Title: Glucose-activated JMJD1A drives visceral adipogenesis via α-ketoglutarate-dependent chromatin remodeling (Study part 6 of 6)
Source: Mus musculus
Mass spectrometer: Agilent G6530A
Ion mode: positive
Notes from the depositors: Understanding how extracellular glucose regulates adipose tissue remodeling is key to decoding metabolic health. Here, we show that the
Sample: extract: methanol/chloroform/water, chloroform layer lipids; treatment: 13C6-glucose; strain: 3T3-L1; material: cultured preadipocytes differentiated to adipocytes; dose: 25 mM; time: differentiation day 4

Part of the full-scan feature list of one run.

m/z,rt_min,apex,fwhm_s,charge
469.398,9.49,1.6e3,8,-
738.507,9.50,2.1e4,6,1
155.070,9.50,5.5e3,10,1
768.555,9.50,5.3e3,5,1
716.554,9.50,3.1e3,6,1
782.564,9.53,8.2e3,9,1
1438.075,9.53,1.4e3,5,1
729.592,9.54,9.0e3,7,-
766.591,9.54,2.5e3,6,1
1476.100,9.56,1.4e3,11,1
702.506,9.59,5.8e3,8,1
764.523,9.59,1.2e3,11,1
740.581,9.61,1.5e4,7,1
732.557,9.62,5.5e6,9,1
1464.109,9.62,5.4e5,7,1
738.572,9.62,3.2e4,7,1
732.924,9.62,1.0e4,5,-
734.101,9.62,3.0e3,7,-
734.917,9.62,2.3e3,4,1
706.537,9.66,1.8e3,5,-
155.069,9.66,1.6e3,7,-
705.588,9.67,6.1e3,9,1
682.560,9.69,1.3e3,7,1
730.548,9.70,1.9e3,21,1
700.568,9.71,2.6e3,7,1
1490.114,9.73,5.8e4,5,1
385.346,9.73,1.3e3,6,1
717.586,9.74,4.3e3,6,-
718.570,9.74,2.2e3,3,-
385.342,9.74,1.3e3,7,1
1516.133,9.77,4.7e4,7,1
792.608,9.77,2.2e3,9,1
1422.045,9.77,1.3e3,7,1
758.574,9.78,2.3e6,11,1
690.511,9.78,9.7e4,10,1
767.590,9.78,1.5e3,13,1
1520.133,9.80,1.7e3,9,1
1448.062,9.81,6.8e3,7,1
1478.112,9.81,3.8e3,7,1
720.558,9.82,9.9e4,8,1
